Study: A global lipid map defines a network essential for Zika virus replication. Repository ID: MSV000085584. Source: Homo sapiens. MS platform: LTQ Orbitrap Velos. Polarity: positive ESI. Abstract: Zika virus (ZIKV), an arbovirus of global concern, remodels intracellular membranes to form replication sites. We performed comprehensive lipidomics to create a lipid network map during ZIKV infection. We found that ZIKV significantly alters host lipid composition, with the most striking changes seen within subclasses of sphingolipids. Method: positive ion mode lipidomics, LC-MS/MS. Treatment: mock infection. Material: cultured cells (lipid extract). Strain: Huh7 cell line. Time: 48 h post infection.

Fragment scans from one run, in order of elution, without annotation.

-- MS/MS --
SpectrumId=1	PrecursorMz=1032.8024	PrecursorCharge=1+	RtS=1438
m/z	相対強度 (%)
632.6131	55
650.6241	16
794.6861	4
956.7114	100
974.7083	25

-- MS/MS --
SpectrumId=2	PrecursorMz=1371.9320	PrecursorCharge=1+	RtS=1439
m/z	相対強度 (%)
547.5610	65
548.5031	42
549.4618	38
573.5549	16
796.5743	19
797.6643	14
798.5144	18
819.4280	17
821.4065	12
822.4845	64
823.5132	100
824.5376	61
825.5398	34
832.4484	16
849.4591	15
851.5016	43
894.4938	15
1003.6022	18
1262.0417	16
1286.9208	29
1321.8937	16
1330.0713	20

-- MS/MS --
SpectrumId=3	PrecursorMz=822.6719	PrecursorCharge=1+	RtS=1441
m/z	相対強度 (%)
184.0443	100

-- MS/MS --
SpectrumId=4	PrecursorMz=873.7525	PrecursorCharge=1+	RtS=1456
m/z	相対強度 (%)
184.0924	14
185.0967	3
506.2749	4
599.5181	14
600.5862	5
634.4963	4
635.3689	11
688.6767	13
690.6528	3
733.6126	100
751.7435	6
797.7711	3
814.5432	10
815.6147	17
830.7705	4
831.5997	87
837.8016	4
855.7408	9
856.5955	8
864.8633	3

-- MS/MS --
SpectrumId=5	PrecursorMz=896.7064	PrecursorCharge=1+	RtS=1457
m/z	相対強度 (%)
183.9812	48
528.2097	3
711.7240	7
820.6705	14
836.6245	4
837.7261	9
838.6763	100

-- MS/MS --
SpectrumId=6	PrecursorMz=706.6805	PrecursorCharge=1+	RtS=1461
m/z	相対強度 (%)
184.1003	7
453.1397	7
454.2473	9
547.6431	6
579.3846	27
580.3705	100
581.4556	14
630.5571	40
647.9991	4
648.6199	54
688.5893	11
689.6419	6

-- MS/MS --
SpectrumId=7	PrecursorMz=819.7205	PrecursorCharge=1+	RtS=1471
m/z	相対強度 (%)
184.0499	100
185.0657	25
186.1018	9
801.7609	12

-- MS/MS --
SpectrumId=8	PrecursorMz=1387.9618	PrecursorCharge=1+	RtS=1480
m/z	相対強度 (%)
561.4219	31
564.5078	26
575.5867	28
579.6419	49
589.5690	25
719.8087	28
812.5055	40
821.4266	100
822.3992	77
824.5046	49
838.5974	27
839.6411	38
849.4302	79
851.6432	65
853.5527	29
876.6531	29
878.6575	55
1103.6637	29
1160.6993	28
1162.0762	23
1303.1799	23
1318.6805	24

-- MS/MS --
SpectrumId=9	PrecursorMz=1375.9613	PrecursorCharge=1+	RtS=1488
m/z	相対強度 (%)
463.2479	18
522.4622	40
523.3687	14
524.4873	13
549.5493	23
550.6431	22
575.5351	16
719.7871	13
779.7111	19
796.5988	13
797.6509	51
798.9575	59
800.6973	21
824.6583	37
826.6293	19
827.6997	15
853.6216	36
960.9009	14
1011.9493	16
1286.4937	100
1359.1282	26
1362.5424	13

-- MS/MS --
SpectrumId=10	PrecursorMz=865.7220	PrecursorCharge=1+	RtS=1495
m/z	相対強度 (%)
611.4139	4
680.5387	3
682.6017	4
806.6402	100

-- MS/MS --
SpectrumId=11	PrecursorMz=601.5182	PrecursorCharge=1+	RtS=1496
m/z	相対強度 (%)
135.0466	8
147.0956	4
149.0728	6
161.1309	5
163.1104	9
165.1671	4
175.1071	6
177.1028	5
245.2018	8
247.1937	11
250.2277	7
263.2032	34
264.2138	4
265.2119	44
319.2183	39
321.2357	19
339.2760	5
509.4314	4
527.5753	14
545.4687	5
583.5833	5
601.5258	100

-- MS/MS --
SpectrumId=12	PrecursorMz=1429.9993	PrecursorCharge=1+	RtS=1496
m/z	相対強度 (%)
566.2856	41
575.4921	64
576.4628	62
577.4271	100
600.4484	48
601.7001	47
602.5160	80
603.4513	90
605.8805	55
821.4341	73
836.4867	34
837.5171	88
849.5691	31
852.5533	80
853.4241	36
854.5472	54
855.6996	31
877.5638	45
1298.9612	52
1398.0338	46
1412.1571	72
1412.8766	32

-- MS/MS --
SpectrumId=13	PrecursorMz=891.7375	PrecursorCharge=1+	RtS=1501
m/z	相対強度 (%)
114.1061	13
146.9824	14
148.0468	12
178.2307	12
269.6980	12
287.6967	13
289.1822	14
302.7119	12
427.7025	12
597.4916	16
609.4518	27
708.6620	100
823.6388	13
832.6498	40

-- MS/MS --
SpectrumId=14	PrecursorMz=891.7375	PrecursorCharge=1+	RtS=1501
m/z	相対強度 (%)
575.3705	3
592.4263	4
597.5610	10
609.4129	25
611.4305	3
619.6232	3
625.4909	5
637.2333	10
708.6410	5
750.6656	5
806.6625	7
809.7220	5
823.6376	6
831.6899	13
832.7016	100
833.6559	8
848.4387	3
873.7997	6
874.6469	4

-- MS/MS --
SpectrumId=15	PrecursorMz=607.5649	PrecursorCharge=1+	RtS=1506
m/z	相対強度 (%)
137.0948	2
151.1352	2
165.1828	1
179.1394	1
239.2645	1
249.2051	5
267.1899	23
268.2343	1
285.2815	1
323.2591	2
325.3498	1
551.3815	2
589.6680	3
590.5430	1
607.5582	100

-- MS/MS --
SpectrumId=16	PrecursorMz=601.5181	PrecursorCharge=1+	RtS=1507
m/z	相対強度 (%)
135.0490	6
137.0813	4
149.0616	7
161.0719	4
163.0975	7
175.1387	5
177.1991	5
189.1770	6
245.2474	7
247.1911	8
263.1900	30
265.1878	40
301.2175	3
313.2369	4
319.2448	39
321.2513	15
339.2564	18
509.5020	5
527.5356	17
545.4640	8
583.6124	12
601.5229	100

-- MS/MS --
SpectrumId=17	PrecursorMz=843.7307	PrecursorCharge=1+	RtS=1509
m/z	相対強度 (%)
184.0172	100
561.4874	4
571.5943	5
587.4484	9
589.5566	5
825.7413	27

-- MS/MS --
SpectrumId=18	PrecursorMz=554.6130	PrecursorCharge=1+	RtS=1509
m/z	相対強度 (%)
296.3316	25
297.3350	36
298.3383	4
300.3264	3
301.3297	4
535.6016	19
536.6053	5
554.6147	100

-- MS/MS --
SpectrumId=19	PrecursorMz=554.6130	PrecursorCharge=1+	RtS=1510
m/z	相対強度 (%)
296.4320	28
297.4173	34
535.7256	100

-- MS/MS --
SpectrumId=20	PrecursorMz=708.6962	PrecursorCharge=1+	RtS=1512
m/z	相対強度 (%)
552.6968	3
574.6841	3
632.6230	66
650.5927	100
651.3953	4
673.5926	4
690.5862	5
691.4642	8

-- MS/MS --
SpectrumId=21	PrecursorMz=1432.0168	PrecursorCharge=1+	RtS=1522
m/z	相対強度 (%)
547.5364	28
575.4530	60
577.6270	79
837.4558	77
839.8237	25
850.2208	35
853.5792	59
855.5715	37
856.7141	32
857.5276	100
859.5228	27
864.6534	23
865.6260	47
869.5293	23
871.4257	43
877.4686	42
880.8375	30
885.6248	32
1176.7654	27
1308.5219	34
1400.0800	25
1410.6342	50

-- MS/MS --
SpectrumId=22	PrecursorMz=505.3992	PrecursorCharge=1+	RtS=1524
m/z	相対強度 (%)
151.1943	5
191.1448	7
251.1933	7
253.0250	8
319.0592	6
329.2567	13
349.2401	6
407.2816	6
417.1058	5
421.4022	10
423.3673	8
433.5147	6
445.3559	19
447.1709	20
448.5159	5
449.1248	5
460.2368	14
463.4407	12
469.5214	16
487.4214	100
488.3980	18
497.2289	18

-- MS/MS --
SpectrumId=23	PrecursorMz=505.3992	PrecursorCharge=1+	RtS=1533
m/z	相対強度 (%)
163.1407	7
252.9208	8
266.2560	8
329.2766	14
363.0059	6
403.0305	7
420.4325	9
421.2618	13
423.2172	8
431.4153	11
436.9767	13
445.1800	30
446.2729	23
447.2619	51
459.2869	7
461.4391	7
463.2165	9
469.6770	10
486.4882	8
487.5338	100
488.4778	27
497.3357	12

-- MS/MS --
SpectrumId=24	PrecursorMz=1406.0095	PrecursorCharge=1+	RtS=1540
m/z	相対強度 (%)
553.4482	33
577.5955	47
852.5393	61
853.5494	100
872.5706	19
898.6897	28
1231.1102	21
1272.3074	34
1288.5935	21
1321.1199	42
1321.9629	25
1324.1982	39
1334.3933	19
1345.9081	54
1348.2266	22
1351.1031	22
1362.3712	56
1363.2915	35
1386.3955	23
1388.2711	59
1389.3694	26
1404.0598	20

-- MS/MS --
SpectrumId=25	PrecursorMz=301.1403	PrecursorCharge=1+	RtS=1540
m/z	相対強度 (%)
111.1498	1
118.0850	3
132.9897	2
159.1693	2
170.9776	3
173.1016	1
176.1999	1
219.0706	3
224.9759	1
227.0046	2
232.9948	1
237.2919	1
240.2188	8
241.2204	6
245.2343	12
259.1528	4
260.0585	2
269.1948	2
282.2826	2
283.2892	9
284.3269	2
301.1360	100

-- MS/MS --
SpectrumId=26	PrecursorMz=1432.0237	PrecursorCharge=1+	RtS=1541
m/z	相対強度 (%)
563.7393	4
575.5988	5
577.5504	15
578.6782	48
579.5986	26
580.5603	23
581.5249	5
603.6365	5
825.4724	8
828.5736	4
834.6094	4
835.4757	6
836.6885	7
851.6560	20
852.5272	62
853.5194	100
854.4998	87
855.5814	43
857.6017	8
871.6031	10
877.5679	7
1203.7913	5

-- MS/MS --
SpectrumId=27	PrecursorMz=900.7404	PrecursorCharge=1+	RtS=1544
m/z	相対強度 (%)
184.0466	100
504.4966	4
599.4988	4
604.6407	7
617.5616	10
618.6115	6
636.5014	7
643.5569	7
644.6369	4
840.4814	3
841.5900	5
882.9656	5
883.8482	7

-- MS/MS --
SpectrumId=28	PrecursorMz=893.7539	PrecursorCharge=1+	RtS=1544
m/z	相対強度 (%)
95.0849	3
123.1149	3
135.1185	5
146.9819	4
152.1344	2
217.1949	3
223.8285	2
234.2579	3
441.2809	2
494.8991	3
528.9136	3
547.4781	3
577.5167	6
599.5016	6
611.4658	13
637.4777	10
710.6786	13
826.9433	3
834.6693	7
893.7520	100

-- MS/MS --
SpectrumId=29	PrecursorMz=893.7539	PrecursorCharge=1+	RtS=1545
m/z	相対強度 (%)
546.5778	28
547.5754	43
548.5685	31
577.5060	21
578.5898	25
592.5262	15
593.5974	37
594.6200	35
599.5659	42
611.5342	63
612.5562	19
619.6160	15
620.5928	48
621.6445	16
637.5676	46
638.5029	25
808.7419	30
834.7026	100
835.7696	32
875.8499	15
876.6977	54
879.7589	13

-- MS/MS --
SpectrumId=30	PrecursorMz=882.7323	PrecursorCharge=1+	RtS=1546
m/z	相対強度 (%)
196.9982	100
237.0551	7
477.4423	4
545.4821	3
599.5447	4
613.5065	3
625.5497	3
681.6075	36
715.5586	3
783.7097	3
865.7254	46

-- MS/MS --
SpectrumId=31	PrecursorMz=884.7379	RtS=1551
m/z	相対強度 (%)
197.0298	100
198.0511	41
199.0829	6
237.1479	5
238.1223	6
281.2306	4
600.6145	5
601.6664	8
602.5271	7
603.5307	7
615.5141	5
627.6142	5
629.5784	6
657.6572	4
681.7968	4
682.7477	15
683.6575	42
743.6816	11
785.6849	4
797.5698	4
866.7625	9
867.7183	71

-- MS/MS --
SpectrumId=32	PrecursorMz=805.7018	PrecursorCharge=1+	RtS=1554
m/z	相対強度 (%)
135.0139	4
136.0885	3
144.9384	3
184.0731	12
190.9050	4
243.2527	3
258.8411	4
293.1585	5
417.5102	3
520.3828	4
655.4373	3
787.5848	100

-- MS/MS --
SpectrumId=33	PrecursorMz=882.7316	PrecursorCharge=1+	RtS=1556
m/z	相対強度 (%)
197.0133	100
203.0794	4
237.1279	6
327.2289	7
395.3297	5
477.4462	5
531.4598	6
533.5775	6
545.5715	4
555.4063	16
599.5511	5
601.5087	9
613.5585	5
615.4744	6
629.5199	7
643.5132	10
681.6877	35
700.6706	5
795.4996	4
797.6693	16
864.8594	6
865.6777	64

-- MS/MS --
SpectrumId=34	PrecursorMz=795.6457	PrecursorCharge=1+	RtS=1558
m/z	相対強度 (%)
513.3362	5
515.3461	11
519.3968	5
541.3748	43
542.3989	2
543.3782	2
547.3745	3
567.4160	6
569.3884	28
570.4286	1
595.4288	9
597.4884	3
795.6374	100

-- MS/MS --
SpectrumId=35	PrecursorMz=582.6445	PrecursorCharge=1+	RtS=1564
m/z	相対強度 (%)
296.3300	7
297.3442	7
324.3967	7
353.4348	4
563.6766	100
564.6527	10

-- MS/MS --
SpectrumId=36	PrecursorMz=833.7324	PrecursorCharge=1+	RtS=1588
m/z	相対強度 (%)
341.0585	9
534.4251	8
535.5312	8
546.3906	10
560.6086	12
561.5317	14
562.5082	20
563.6552	14
564.4725	14
574.2238	12
575.5338	7
576.4780	8
577.3240	14
588.5026	11
707.2022	9
747.6453	12
773.8615	27
774.7306	11
798.6932	14
815.7490	16
816.7711	41
833.7281	100

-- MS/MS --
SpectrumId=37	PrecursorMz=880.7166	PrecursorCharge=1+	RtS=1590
m/z	相対強度 (%)
293.1170	4
311.2057	6
533.4714	7
535.4097	100
559.4233	3
595.4922	5
609.4849	5
611.4952	4
621.4485	6
623.4929	5
635.4962	4
798.6299	16
845.7769	4
863.6663	42

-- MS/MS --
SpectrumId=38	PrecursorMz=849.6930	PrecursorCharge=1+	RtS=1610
m/z	相対強度 (%)
521.4379	1
543.4310	10
544.4210	1
545.4700	2
549.4963	1
567.4244	13
568.4083	1
569.4380	7
571.4423	9
573.4913	1
575.4953	2
593.4388	8
595.4708	22
596.4766	2
597.4583	19
598.4422	2
599.5702	1
621.4691	8
622.4700	1
623.5198	3
649.5992	1
849.7006	100

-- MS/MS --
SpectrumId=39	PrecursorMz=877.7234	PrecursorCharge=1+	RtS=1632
m/z	相対強度 (%)
569.4279	3
571.4869	6
572.5245	1
573.4760	1
575.5270	3
595.4695	21
596.4957	4
597.4977	26
598.5002	4
599.5662	1
601.5507	2
621.5106	7
622.5173	1
623.5118	23
624.5080	4
625.5406	2
649.5007	3
877.7308	100

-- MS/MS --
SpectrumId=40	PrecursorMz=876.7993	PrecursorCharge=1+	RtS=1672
m/z	相対強度 (%)
549.5677	6
575.7337	4
577.5963	100
603.5977	42
605.5807	6
859.8216	14

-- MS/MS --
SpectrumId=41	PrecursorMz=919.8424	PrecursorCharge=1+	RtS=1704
m/z	相対強度 (%)
564.5100	6
578.6479	4
581.6451	4
582.5576	5
591.5974	38
592.5328	66
593.5602	4
603.5117	13
604.6087	19
607.6211	4
617.7841	9
618.5968	6
619.6590	55
620.6405	100
631.6085	25
632.5851	46
636.6464	4
637.6100	4
648.7184	5
884.6886	6
901.9813	11
902.7874	33

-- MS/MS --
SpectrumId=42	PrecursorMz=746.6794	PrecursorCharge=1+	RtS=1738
m/z	相対強度 (%)
147.0103	7
151.1998	8
160.8403	8
184.0734	100
209.2295	8
353.9127	12
488.3226	13
512.9600	10
520.6108	9
592.1351	8
657.7427	9

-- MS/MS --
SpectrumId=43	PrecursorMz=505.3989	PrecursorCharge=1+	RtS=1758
m/z	相対強度 (%)
253.0765	9
281.0684	21
282.9936	24
304.1289	10
339.2801	11
354.9964	20
389.4409	9
423.1416	18
423.9801	18
445.2413	19
447.1883	66
448.2331	28
449.4035	10
459.1935	22
460.5259	16
461.1909	18
464.1620	18
465.0406	11
469.0759	12
487.5147	100
488.5087	37
497.2173	20

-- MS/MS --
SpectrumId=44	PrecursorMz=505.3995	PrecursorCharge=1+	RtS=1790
m/z	相対強度 (%)
210.2618	10
269.1476	9
329.2871	11
343.3345	13
355.1700	9
387.3327	13
393.3994	8
420.1931	10
423.1595	27
424.1305	17
437.1898	16
445.3109	19
446.1301	12
447.1073	100
448.1118	14
460.3868	10
463.2101	19
469.4540	9
479.3002	12
487.4206	33
488.3296	34
496.2938	21

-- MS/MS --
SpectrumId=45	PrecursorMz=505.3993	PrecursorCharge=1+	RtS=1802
m/z	相対強度 (%)
329.3855	14
351.1187	16
357.4054	14
369.0867	14
386.9646	14
401.8549	16
419.9168	33
420.9221	25
423.2086	63
424.0620	23
437.0025	25
437.9240	28
445.3477	48
446.4217	15
447.1718	89
448.3430	20
462.2343	17
463.0413	36
465.0000	35
482.0005	15
487.2635	100
488.4201	52

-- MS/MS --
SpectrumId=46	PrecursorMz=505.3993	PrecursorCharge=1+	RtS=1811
m/z	相対強度 (%)
253.0915	21
354.8818	34
355.9748	20
369.0121	42
378.7550	29
385.2465	24
399.3246	24
419.3051	26
421.0862	22
423.2339	19
424.0489	24
437.3547	34
438.1118	26
445.4709	20
447.0955	100
448.1508	34
459.5251	41
463.1927	31
465.0468	33
487.5295	62
488.2936	50
496.8595	23

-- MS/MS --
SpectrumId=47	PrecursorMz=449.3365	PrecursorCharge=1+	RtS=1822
m/z	相対強度 (%)
85.1117	22
99.1154	28
140.0705	13
141.0686	100
142.1435	38
289.1163	32
290.1501	86
291.1291	86
298.9930	20
308.2070	32
309.1779	31
343.0950	13
366.9760	39
369.0757	13
381.0110	66
389.0957	21
389.9600	12
391.0445	56
407.2100	12
413.2818	18
431.2603	56
432.3506	20

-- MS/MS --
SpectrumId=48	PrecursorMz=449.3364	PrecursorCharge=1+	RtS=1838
m/z	相対強度 (%)
141.0906	100
142.0778	69
148.9803	15
289.1783	20
290.2456	92
291.2493	80
299.0352	20
308.1746	30
309.2878	66
343.1588	13
364.1591	18
365.0844	26
367.0024	56
368.0213	15
380.9088	97
389.2444	23
390.0787	14
391.1573	70
405.4115	17
431.4303	68
432.3562	28
433.3021	20

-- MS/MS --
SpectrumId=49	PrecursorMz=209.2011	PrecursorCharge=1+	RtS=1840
m/z	相対強度 (%)
136.1512	5
137.0363	5
139.1552	100
149.0327	95
152.1844	4
153.1542	9
163.1569	3
165.2077	5
167.0660	51
173.1304	4
191.0989	87

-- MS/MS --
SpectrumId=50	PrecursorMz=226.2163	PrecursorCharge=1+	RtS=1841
m/z	相対強度 (%)
86.0446	100
100.0706	30
100.9537	3
140.1673	30
141.0476	31
144.9610	6
150.1648	4
154.1254	12
155.1332	25
158.9788	5
162.0559	3
166.0996	64
167.1453	63
168.1535	22
180.1491	4
181.1210	8
184.2208	4
194.1595	9
197.2213	3
208.1862	48
209.1442	12

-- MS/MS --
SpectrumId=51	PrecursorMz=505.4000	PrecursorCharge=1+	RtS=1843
m/z	相対強度 (%)
236.1857	11
254.9381	16
341.1312	11
355.2067	24
369.2375	11
417.1948	13
420.0558	44
421.1026	16
423.0162	46
423.9117	18
437.0373	57
438.1754	18
445.2725	20
446.1810	19
447.1399	100
449.2979	12
461.2551	11
463.0008	22
478.5818	18
487.4602	54
488.3469	28
496.9806	19

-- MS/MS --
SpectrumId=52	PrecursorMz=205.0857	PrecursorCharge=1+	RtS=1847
m/z	相対強度 (%)
100.0534	18
109.0067	16
110.1084	17
145.9830	56
146.9119	32
159.9982	100
162.1266	33

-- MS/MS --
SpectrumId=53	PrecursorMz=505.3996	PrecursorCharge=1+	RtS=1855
m/z	相対強度 (%)
254.9998	17
301.1350	21
341.0064	19
369.0847	19
370.1905	24
401.2785	16
408.9893	16
420.3203	19
421.1739	59
423.0291	82
429.1570	27
437.0471	100
445.1598	62
446.4247	44
447.2191	94
459.3212	23
487.5014	57
488.4191	32
489.5394	17
496.2011	16
496.8646	38
497.4826	19

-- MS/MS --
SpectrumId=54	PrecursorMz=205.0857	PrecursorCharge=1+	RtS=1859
m/z	相対強度 (%)
108.0851	19
114.0681	18
134.9868	22
145.9825	27
146.9122	45
153.0405	20
159.9978	100
162.1272	23
164.0358	20
186.1419	18
188.1441	28

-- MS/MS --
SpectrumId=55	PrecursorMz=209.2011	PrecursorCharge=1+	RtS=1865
m/z	相対強度 (%)
69.1023	4
126.1165	4
139.0445	90
149.0246	92
150.0764	4
152.1621	5
182.2336	83
190.9864	100
192.0875	13

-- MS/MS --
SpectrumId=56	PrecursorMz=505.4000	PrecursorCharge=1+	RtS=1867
m/z	相対強度 (%)
229.9712	14
312.0981	9
355.1180	25
355.9627	11
361.1465	10
375.2912	10
380.0637	17
419.9643	21
421.0666	13
423.0186	35
432.4213	8
433.2072	8
436.9919	53
437.9653	20
445.2803	27
446.9751	100
448.0811	20
463.1161	13
469.3263	9
487.3959	65
488.4536	23
497.4565	8

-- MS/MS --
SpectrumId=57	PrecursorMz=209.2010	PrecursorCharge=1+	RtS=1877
m/z	相対強度 (%)
124.1634	6
139.0773	82
148.9948	100
153.1572	9
166.1047	15
167.1482	40
167.8446	4
182.1859	65
191.0940	83
192.1209	6
206.2556	4

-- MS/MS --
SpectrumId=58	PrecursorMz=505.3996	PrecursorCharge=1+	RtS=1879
m/z	相対強度 (%)
227.1492	18
241.1275	17
280.1515	23
283.0550	15
341.3108	25
354.9657	20
369.0995	16
377.2320	26
379.0239	22
423.4752	51
424.2796	22
433.2606	16
436.9683	31
445.1577	23
446.3006	18
447.1394	100
461.4538	19
463.1420	36
465.2654	16
487.5645	55
488.5615	15
497.1501	41

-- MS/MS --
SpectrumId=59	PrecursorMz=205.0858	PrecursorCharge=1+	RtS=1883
m/z	相対強度 (%)
114.9455	25
145.9825	66
146.9123	50
159.9982	100
162.1285	33
174.7856	24
185.1115	25

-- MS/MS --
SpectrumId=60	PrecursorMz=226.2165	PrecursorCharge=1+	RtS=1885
m/z	相対強度 (%)
86.0743	100
100.1240	27
140.1546	40
141.1593	34
145.0042	5
150.1605	3
155.1164	24
158.9687	22
162.1689	12
166.1271	84
167.1166	38
168.0914	15
180.1058	5
182.1876	8
184.1288	5
190.2050	4
191.9606	5
198.0439	7
208.1294	60
209.2279	20
